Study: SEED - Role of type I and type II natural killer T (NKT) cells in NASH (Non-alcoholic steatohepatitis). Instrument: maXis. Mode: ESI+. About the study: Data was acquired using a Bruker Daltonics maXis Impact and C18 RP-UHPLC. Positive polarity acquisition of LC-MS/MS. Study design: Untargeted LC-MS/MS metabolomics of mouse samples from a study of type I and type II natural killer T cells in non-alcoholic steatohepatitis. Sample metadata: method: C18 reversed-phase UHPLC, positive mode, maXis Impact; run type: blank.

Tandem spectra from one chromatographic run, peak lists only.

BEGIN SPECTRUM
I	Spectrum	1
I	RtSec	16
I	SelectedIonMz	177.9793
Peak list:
> 84.9593: 245
> 91.0536: 129
> 95.9719: 100
> 106.9918: 104
> 111.9682: 112
> 114.9460: 108
> 132.9588: 340
> 134.9442: 104
> 138.9633: 189
> 140.9597: 443
> 152.9522: 261
> 156.9739: 202
> 158.9701: 1000
> 170.9643: 211
> 174.9845: 701
> 177.9771: 155
END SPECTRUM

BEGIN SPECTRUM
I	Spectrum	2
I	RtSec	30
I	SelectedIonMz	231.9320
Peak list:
> 84.9601: 583
> 158.9284: 448
> 168.9240: 708
> 184.9287: 274
> 186.9378: 601
> 194.9539: 319
> 198.9286: 861
> 209.9493: 274
> 216.9426: 1000
> 227.9626: 267
END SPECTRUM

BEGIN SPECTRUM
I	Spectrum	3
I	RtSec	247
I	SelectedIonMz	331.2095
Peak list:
> 260.9188: 9
> 290.9009: 12
> 299.9073: 6
> 329.1924: 113
> 331.2093: 1000
END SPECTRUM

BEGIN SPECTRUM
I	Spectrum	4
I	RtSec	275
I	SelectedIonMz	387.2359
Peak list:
> 334.8666: 21
> 336.8729: 28
> 336.9150: 28
> 352.8781: 21
> 387.2354: 1000
END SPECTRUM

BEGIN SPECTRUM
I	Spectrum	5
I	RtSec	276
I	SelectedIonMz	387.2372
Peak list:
> 251.9082: 55
> 336.8898: 65
> 387.2361: 1000
END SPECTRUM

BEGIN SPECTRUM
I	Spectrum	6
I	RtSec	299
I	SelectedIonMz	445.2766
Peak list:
> 445.2120: 33
> 445.2783: 1000
END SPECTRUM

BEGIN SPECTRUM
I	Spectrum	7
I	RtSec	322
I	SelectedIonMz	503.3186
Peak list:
> 503.2164: 24
> 503.3208: 1000
END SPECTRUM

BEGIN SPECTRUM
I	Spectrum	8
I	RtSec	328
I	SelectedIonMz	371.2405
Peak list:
> 290.8533: 51
> 329.1903: 134
> 331.9623: 64
> 368.8875: 72
> 371.2413: 1000
END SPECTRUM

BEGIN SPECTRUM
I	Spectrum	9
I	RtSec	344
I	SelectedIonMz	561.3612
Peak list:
> 561.3614: 1000
END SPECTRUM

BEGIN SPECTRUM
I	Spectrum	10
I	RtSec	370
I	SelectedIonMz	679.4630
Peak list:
> 679.3108: 15
> 679.4603: 1000
END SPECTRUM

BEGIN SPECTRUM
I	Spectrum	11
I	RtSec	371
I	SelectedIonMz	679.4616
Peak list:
> 679.4601: 1000
END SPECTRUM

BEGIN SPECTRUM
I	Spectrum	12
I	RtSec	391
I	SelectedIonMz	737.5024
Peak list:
> 644.0200: 12
> 737.5035: 1000
END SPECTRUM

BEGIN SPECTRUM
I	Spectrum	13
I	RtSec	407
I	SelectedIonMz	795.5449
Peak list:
> 795.4482: 31
> 795.5432: 1000
END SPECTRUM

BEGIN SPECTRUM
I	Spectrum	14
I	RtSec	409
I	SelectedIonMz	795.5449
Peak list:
> 795.5449: 1000
END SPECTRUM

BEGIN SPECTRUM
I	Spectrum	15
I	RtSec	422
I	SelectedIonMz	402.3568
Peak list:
> 115.9625: 142
> 116.9713: 53
> 117.9604: 85
> 133.9707: 65
> 283.2635: 1000
> 284.2677: 260
> 400.3786: 160
END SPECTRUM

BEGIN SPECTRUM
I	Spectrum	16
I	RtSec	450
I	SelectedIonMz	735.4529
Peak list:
> 735.3265: 44
> 735.3697: 69
> 735.4520: 1000
END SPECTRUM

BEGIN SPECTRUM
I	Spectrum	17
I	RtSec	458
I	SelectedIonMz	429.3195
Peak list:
> 311.2935: 519
> 312.2991: 139
> 429.3184: 1000
END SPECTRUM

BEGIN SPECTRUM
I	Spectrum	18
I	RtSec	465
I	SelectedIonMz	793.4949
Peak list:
> 309.2773: 53
> 793.4973: 1000
END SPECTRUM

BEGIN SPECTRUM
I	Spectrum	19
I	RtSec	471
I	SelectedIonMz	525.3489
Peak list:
> 89.0594: 49
> 133.0844: 136
> 523.3538: 70
> 525.3533: 1000
END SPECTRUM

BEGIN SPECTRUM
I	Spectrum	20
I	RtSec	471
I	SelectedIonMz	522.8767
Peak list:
> 522.3456: 901
> 522.8492: 1000
> 523.3265: 911
END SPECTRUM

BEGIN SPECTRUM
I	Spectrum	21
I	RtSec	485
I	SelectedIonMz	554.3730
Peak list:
> 552.3733: 44
> 554.3710: 1000
END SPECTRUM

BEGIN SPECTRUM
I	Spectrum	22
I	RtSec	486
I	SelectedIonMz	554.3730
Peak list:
> 117.0912: 28
> 554.3733: 1000
END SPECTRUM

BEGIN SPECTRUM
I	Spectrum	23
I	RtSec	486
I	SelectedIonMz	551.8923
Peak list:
> 115.9637: 645
> 117.0910: 572
> 175.1325: 1000
END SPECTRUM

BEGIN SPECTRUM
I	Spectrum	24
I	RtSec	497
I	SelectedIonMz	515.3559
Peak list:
> 194.9445: 64
> 212.9497: 76
> 235.9693: 56
> 512.3924: 116
> 513.3927: 47
> 515.3566: 1000
END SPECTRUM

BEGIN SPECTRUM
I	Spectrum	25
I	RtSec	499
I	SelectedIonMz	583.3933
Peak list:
> 117.0943: 47
> 133.0856: 42
> 558.0122: 45
> 583.3959: 1000
END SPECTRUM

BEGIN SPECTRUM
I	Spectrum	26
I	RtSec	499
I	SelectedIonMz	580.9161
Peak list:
> 117.0933: 725
> 175.1309: 1000
> 309.2811: 745
END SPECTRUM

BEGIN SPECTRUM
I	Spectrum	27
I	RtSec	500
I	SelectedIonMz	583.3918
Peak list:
> 117.0891: 32
> 175.1341: 35
> 371.2413: 33
> 580.3694: 27
> 581.3676: 24
> 583.3942: 1000
END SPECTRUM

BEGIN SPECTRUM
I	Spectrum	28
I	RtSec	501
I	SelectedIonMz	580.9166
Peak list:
> 117.0923: 1000
> 175.1330: 693
END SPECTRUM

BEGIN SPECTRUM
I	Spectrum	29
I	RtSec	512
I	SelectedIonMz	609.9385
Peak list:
> 117.0921: 1000
> 309.2776: 844
END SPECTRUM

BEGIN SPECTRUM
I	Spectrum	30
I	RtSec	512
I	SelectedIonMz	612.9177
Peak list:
> 117.0898: 72
> 611.4131: 159
> 612.9178: 1000
END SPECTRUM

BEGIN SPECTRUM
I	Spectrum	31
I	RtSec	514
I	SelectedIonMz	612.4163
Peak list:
> 117.0913: 70
> 175.1328: 34
> 283.2622: 18
> 310.2817: 17
> 609.4011: 17
> 612.4159: 1000
END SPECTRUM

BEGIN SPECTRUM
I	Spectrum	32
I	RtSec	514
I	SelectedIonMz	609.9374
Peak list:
> 117.0895: 788
> 175.1353: 750
> 233.1764: 415
> 309.2769: 1000
> 310.2843: 547
END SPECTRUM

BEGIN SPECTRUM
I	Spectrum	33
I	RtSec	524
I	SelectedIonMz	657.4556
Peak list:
> 283.2737: 62
> 309.2833: 52
> 310.2776: 46
> 641.4249: 57
> 655.4404: 101
> 657.4568: 1000
END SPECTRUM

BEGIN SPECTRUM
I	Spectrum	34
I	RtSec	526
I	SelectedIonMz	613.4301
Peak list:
> 87.0446: 45
> 310.2793: 46
> 597.4000: 91
> 598.4014: 45
> 611.4170: 293
> 611.9104: 53
> 613.4313: 1000
END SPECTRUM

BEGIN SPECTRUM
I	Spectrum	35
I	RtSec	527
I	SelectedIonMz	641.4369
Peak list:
> 117.0905: 39
> 175.1340: 47
> 309.2776: 20
> 391.3109: 24
> 567.3879: 23
> 641.4372: 1000
END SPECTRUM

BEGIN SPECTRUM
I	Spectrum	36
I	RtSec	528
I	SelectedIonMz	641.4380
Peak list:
> 89.0607: 15
> 115.0733: 16
> 117.0906: 59
> 175.1330: 34
> 233.1747: 17
> 567.3932: 27
> 638.4332: 15
> 641.4384: 1000
END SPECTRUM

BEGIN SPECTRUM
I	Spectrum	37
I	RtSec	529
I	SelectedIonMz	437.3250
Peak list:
> 184.8887: 109
> 435.3091: 62
> 437.3249: 1000
END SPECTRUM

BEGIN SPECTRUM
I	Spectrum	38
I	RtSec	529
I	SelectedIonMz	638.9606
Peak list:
> 117.0920: 1000
> 175.1308: 795
> 186.1246: 314
> 233.1747: 303
> 283.2612: 285
> 309.2809: 708
END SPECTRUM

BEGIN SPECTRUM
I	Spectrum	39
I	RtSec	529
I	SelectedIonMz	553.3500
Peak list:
> 87.0447: 158
> 203.1260: 50
> 223.0674: 65
> 355.0710: 45
> 479.3319: 47
> 530.3430: 98
> 550.6339: 152
> 551.6358: 64
> 553.3519: 1000
END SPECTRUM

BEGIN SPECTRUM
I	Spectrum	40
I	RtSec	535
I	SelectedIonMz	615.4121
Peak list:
> 315.1552: 39
> 551.3924: 50
> 597.3986: 1000
> 598.4028: 301
> 599.4070: 47
> 612.4158: 117
> 613.4280: 128
> 615.4125: 663
END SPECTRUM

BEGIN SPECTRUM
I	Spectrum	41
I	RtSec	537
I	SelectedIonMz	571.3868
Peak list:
> 184.8889: 26
> 507.3672: 42
> 553.2834: 39
> 553.3744: 1000
> 554.3759: 321
> 555.3846: 94
> 568.4007: 27
> 569.3966: 83
> 571.3846: 452
END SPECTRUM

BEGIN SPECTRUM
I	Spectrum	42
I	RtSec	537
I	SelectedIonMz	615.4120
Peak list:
> 597.4055: 243
> 598.4026: 79
> 612.4142: 110
> 613.4266: 113
> 615.4114: 1000
END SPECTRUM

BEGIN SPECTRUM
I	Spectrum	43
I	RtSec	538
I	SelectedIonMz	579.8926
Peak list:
> 87.0451: 1000
> 302.8632: 185
> 559.3658: 282
END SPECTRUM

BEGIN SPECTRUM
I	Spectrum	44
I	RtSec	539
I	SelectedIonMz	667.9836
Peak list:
> 117.0916: 1000
> 175.1357: 726
> 186.1256: 243
> 233.1772: 486
> 292.2291: 223
> 309.2770: 237
> 313.2015: 317
> 389.2516: 289
> 622.0400: 643
END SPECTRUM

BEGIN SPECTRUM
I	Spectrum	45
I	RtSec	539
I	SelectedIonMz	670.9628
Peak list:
> 117.0922: 66
> 175.1313: 75
> 233.1764: 25
> 291.2169: 21
> 670.9622: 1000
END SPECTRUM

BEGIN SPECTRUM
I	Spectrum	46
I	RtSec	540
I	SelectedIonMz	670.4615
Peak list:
> 117.0925: 82
> 175.1315: 24
> 233.1745: 18
> 291.2137: 14
> 313.2003: 20
> 371.2414: 22
> 447.3002: 12
> 622.0408: 22
> 667.4385: 13
> 670.4608: 1000
END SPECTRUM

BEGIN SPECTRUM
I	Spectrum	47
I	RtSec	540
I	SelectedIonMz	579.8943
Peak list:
> 87.0440: 1000
> 158.9683: 124
> 203.1290: 172
> 359.2032: 101
> 559.3719: 326
> 559.8701: 125
END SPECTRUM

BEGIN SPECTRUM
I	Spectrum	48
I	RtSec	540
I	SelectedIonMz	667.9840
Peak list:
> 117.0920: 974
> 175.1352: 1000
> 186.1248: 258
> 215.1492: 261
> 233.1771: 497
> 310.2882: 205
> 311.2893: 340
> 622.0344: 290
END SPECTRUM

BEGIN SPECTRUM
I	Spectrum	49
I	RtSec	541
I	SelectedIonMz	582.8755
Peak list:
> 87.0452: 206
> 184.8894: 52
> 359.2085: 50
> 475.2823: 57
> 559.3689: 92
> 559.8629: 55
> 582.8743: 1000
END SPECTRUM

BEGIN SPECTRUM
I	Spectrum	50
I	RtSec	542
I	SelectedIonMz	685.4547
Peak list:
> 309.2786: 32
> 310.2828: 36
> 311.2907: 31
> 519.2737: 23
> 683.4606: 21
> 685.4553: 1000
END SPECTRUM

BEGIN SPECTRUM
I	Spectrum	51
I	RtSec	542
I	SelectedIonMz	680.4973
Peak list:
> 73.0287: 26
> 161.0800: 25
> 205.1098: 29
> 291.2678: 20
> 309.2813: 1000
> 310.2841: 294
> 311.2860: 31
> 677.4158: 42
> 678.4104: 25
> 680.4997: 77
END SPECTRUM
